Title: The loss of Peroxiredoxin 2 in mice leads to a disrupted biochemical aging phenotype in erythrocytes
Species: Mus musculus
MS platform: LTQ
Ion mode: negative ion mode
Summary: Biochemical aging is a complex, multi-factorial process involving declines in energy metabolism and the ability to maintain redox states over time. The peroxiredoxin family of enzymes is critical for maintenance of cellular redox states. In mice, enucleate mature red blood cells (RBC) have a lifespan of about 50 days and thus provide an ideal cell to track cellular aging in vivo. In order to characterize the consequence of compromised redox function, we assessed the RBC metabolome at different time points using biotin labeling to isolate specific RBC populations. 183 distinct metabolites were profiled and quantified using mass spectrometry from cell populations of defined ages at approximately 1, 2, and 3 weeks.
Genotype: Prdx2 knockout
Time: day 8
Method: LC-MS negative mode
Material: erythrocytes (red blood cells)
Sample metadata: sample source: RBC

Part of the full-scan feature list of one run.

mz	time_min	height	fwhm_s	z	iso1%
303.6	3.13	1.6e4	2	1	31
305.6	3.13	1.6e4	2	1	14
488.7	3.13	1.4e4	2	1	21
462.2	3.15	1.5e4	2	1	25
106.5	3.33	1.4e4	4	-	-
106.5	3.65	2.0e4	3	-	-
143.2	3.67	2.3e4	4	-	-
281.2	3.83	1.4e4	3	-	-
106.5	3.89	2.4e4	14	-	-
150.1	3.96	1.2e4	3	-	-
242.2	3.98	1.2e4	2	-	-
158.3	4.06	3.2e6	3	1	9
157.5	4.06	7.4e5	2	-	-
204.1	4.06	2.6e4	2	1	15
317.2	4.06	2.0e4	2	-	-
219.9	4.06	1.7e4	2	1	26
156.5	4.07	4.1e4	3	-	-
219.2	4.07	1.3e4	3	-	-
143.2	4.11	7.8e4	3	1	14
106.5	4.16	2.4e4	6	-	-
229.0	4.39	2.9e4	4	1	14
512.2	4.39	2.0e4	2	1	27
211.2	4.61	1.7e4	2	-	-
157.2	4.61	7.3e4	2	-	-
106.4	4.63	2.9e4	6	-	-
293.1	4.65	2.3e5	2	1	18
243.2	4.69	3.3e5	2	1	15
305.1	4.75	3.6e4	2	1	21
424.8	4.80	6.3e4	2	1	6
362.9	4.80	2.8e4	2	-	-
311.1	4.81	2.5e4	2	-	-
299.2	4.84	1.9e4	2	1	20
145.0	4.85	5.5e4	127	-	-
313.2	4.85	4.5e4	2	1	20
345.5	4.86	1.4e4	2	-	-
106.4	4.92	4.3e4	4	-	-
250.7	4.92	1.5e4	4	-	-
190.3	4.93	6.0e6	2	1	11
236.1	4.93	3.4e4	2	1	27
251.8	4.93	2.1e4	2	-	-
250.2	4.93	1.4e4	4	-	-
380.2	4.93	1.3e4	2	-	-
189.5	4.94	1.5e6	2	-	-
188.5	4.94	1.6e5	2	-	-
257.2	4.94	2.1e4	2	1	16
187.3	4.94	1.7e4	2	-	-
171.2	4.96	5.0e4	2	-	-
645.1	5.01	2.2e4	2	1	36
474.7	5.02	5.6e4	2	1	10
412.8	5.02	2.8e4	2	1	11
339.2	5.02	2.2e4	2	-	-
257.2	5.05	1.8e4	2	1	21
407.4	5.06	1.8e4	2	1	21
211.1	5.06	1.7e4	2	1	25
447.2	5.06	1.7e4	2	1	20
271.2	5.07	5.5e4	2	1	18
279.2	5.07	2.7e4	2	1	22
292.0	5.07	1.8e4	2	-	-
316.3	5.07	1.3e4	4	-	-
377.9	5.08	1.9e4	4	-	-
339.2	5.08	7.5e4	2	1	20
228.9	5.10	1.5e4	18	1	28
377.6	5.11	3.1e4	2	1	17
341.2	5.11	2.9e4	3	1	25
337.9	5.11	2.3e4	2	-	-
277.1	5.12	2.6e5	2	1	19
338.7	5.12	1.1e5	2	-	-
353.3	5.13	2.2e4	2	1	22
249.2	5.13	1.9e5	1	1	17
310.9	5.13	1.6e5	1	1	23
149.2	5.13	2.6e4	3	-	-
310.2	5.13	2.4e4	1	-	-
194.1	5.13	2.3e4	2	-	-
742.2	5.15	2.3e4	2	1	33
362.8	5.16	1.6e4	3	-	-
317.2	5.17	1.6e5	1	-	-
367.3	5.17	6.6e4	3	1	23
726.3	5.17	1.8e4	3	1	34
266.4	5.17	1.6e4	2	-	-
378.9	5.17	1.4e4	3	-	-
290.2	5.18	2.0e4	2	-	-
402.2	5.19	2.7e4	3	-	-
463.7	5.19	2.5e4	3	-	-
305.2	5.19	1.2e4	3	1	25
241.2	5.20	1.3e4	3	-	-
222.4	5.21	2.7e4	2	1	23
199.2	5.21	3.0e5	2	1	13
381.3	5.21	2.6e5	3	1	23
367.3	5.22	2.2e4	2	-	-
646.1	5.23	5.6e4	2	-	-
646.1	5.24	8.6e4	3	1	48
632.1	5.24	2.3e4	2	1	35
330.6	5.24	2.3e4	5	-	-
269.3	5.24	3.2e4	4	-	-
455.4	5.24	2.3e4	3	-	-
456.7	5.25	2.9e5	2	1	20
412.9	5.25	6.8e4	3	1	19
455.9	5.25	6.1e4	3	-	-
395.3	5.25	3.3e4	3	-	-
175.1	5.25	2.0e4	9	1	13
106.2	5.26	3.2e4	6	-	-
397.3	5.26	2.2e4	2	-	-
326.7	5.26	1.7e4	4	-	-
297.3	5.27	5.9e4	4	-	-
265.2	5.27	2.6e4	2	-	-
250.4	5.27	2.5e4	2	-	-
249.3	5.27	1.3e4	3	-	-
225.2	5.27	3.7e4	2	1	18
296.3	5.27	2.4e4	2	-	-
295.3	5.27	1.6e4	5	-	-
396.5	5.28	1.6e4	3	-	-
238.4	5.28	1.5e4	2	-	-
213.2	5.29	3.9e7	2	1	14
426.9	5.29	3.5e6	1	1	22
426.1	5.29	5.2e5	1	-	-
258.9	5.29	2.9e5	2	1	22
294.2	5.29	3.6e4	2	-	-
274.6	5.29	3.3e4	3	-	-
377.2	5.29	2.4e4	3	1	32
644.2	5.29	2.2e4	3	-	-
809.4	5.29	2.2e4	3	-	-
808.1	5.29	2.0e4	3	-	-
327.2	5.29	1.8e4	5	-	-
448.7	5.29	1.7e4	3	-	-
501.4	5.29	1.6e4	3	-	-
513.4	5.29	1.6e4	3	1	36
560.7	5.29	1.5e4	3	-	-
198.2	5.29	1.5e4	5	-	-
144.3	5.29	1.4e4	4	-	-
99.2	5.29	1.4e4	11	-	-
286.3	5.29	1.3e4	2	-	-
449.6	5.29	1.3e4	3	-	-
787.3	5.29	1.3e4	3	-	-
273.1	5.29	4.5e4	2	-	-
274.1	5.29	2.9e4	3	-	-
833.3	5.29	2.3e4	2	-	-
328.2	5.29	2.2e4	3	-	-
275.0	5.29	2.1e4	3	-	-
410.4	5.29	2.0e4	3	-	-
298.3	5.29	1.9e4	5	-	-
267.3	5.29	1.8e4	2	-	-
204.4	5.29	1.2e4	2	-	-
338.8	5.30	1.1e5	2	-	-
277.2	5.30	1.1e5	12	-	-
299.3	5.30	8.8e4	2	1	25
310.4	5.30	2.4e4	2	-	-
439.4	5.30	2.1e4	3	-	-
547.2	5.30	1.7e4	3	-	-
512.9	5.30	1.5e4	4	-	-
399.2	5.31	3.7e4	2	-	-
359.2	5.31	2.6e4	2	-	-
190.4	5.31	2.6e4	8	-	-
385.2	5.32	1.2e5	2	1	21
409.3	5.32	5.4e4	2	-	-
383.0	5.32	2.3e4	3	-	-
311.3	5.32	1.3e5	2	1	17
372.8	5.32	5.0e4	2	1	31
324.3	5.32	1.5e4	2	-	-
239.3	5.33	3.5e4	3	-	-
423.3	5.33	1.3e4	2	-	-
509.4	5.34	6.2e5	3	1	45
314.2	5.34	3.6e4	3	-	-
129.1	5.34	2.2e4	3	-	-
321.3	5.34	2.2e4	1	-	-
421.4	5.34	2.1e4	2	-	-
765.5	5.34	1.8e4	3	1	22
122.2	5.34	1.3e4	4	-	-
286.4	5.34	1.2e4	2	-	-
254.4	5.35	1.7e7	1	1	15
253.5	5.35	5.3e6	1	-	-
252.5	5.35	1.1e6	1	-	-
508.4	5.35	6.5e5	1	-	-
251.5	5.35	2.4e5	1	-	-
507.5	5.35	2.2e5	1	-	-
300.2	5.35	1.0e5	1	-	-
250.6	5.35	7.2e4	1	-	-
299.4	5.35	6.1e4	2	-	-
468.3	5.35	4.8e4	2	1	37
315.3	5.35	4.7e4	1	1	28
505.5	5.35	3.0e4	1	-	-
470.3	5.35	1.9e4	2	-	-
352.2	5.35	1.8e4	2	-	-
467.3	5.35	1.6e4	2	-	-
291.3	5.35	8.9e4	2	1	13
482.1	5.35	7.4e4	3	1	24
249.5	5.35	2.8e4	2	-	-
467.9	5.35	2.5e4	2	-	-
481.0	5.35	2.4e4	3	-	-
295.2	5.35	1.8e4	2	-	-
248.4	5.35	1.4e4	3	-	-
227.3	5.36	1.7e6	1	1	14
352.9	5.36	5.5e4	3	-	-
497.3	5.36	1.6e4	3	1	41
397.3	5.36	1.5e4	4	-	-
454.5	5.36	1.3e4	3	-	-
425.2	5.37	1.7e4	5	-	-
301.3	5.37	2.0e5	2	1	21
278.2	5.37	2.1e4	9	-	-
265.3	5.37	1.2e4	2	-	-
325.2	5.38	1.7e5	2	1	21
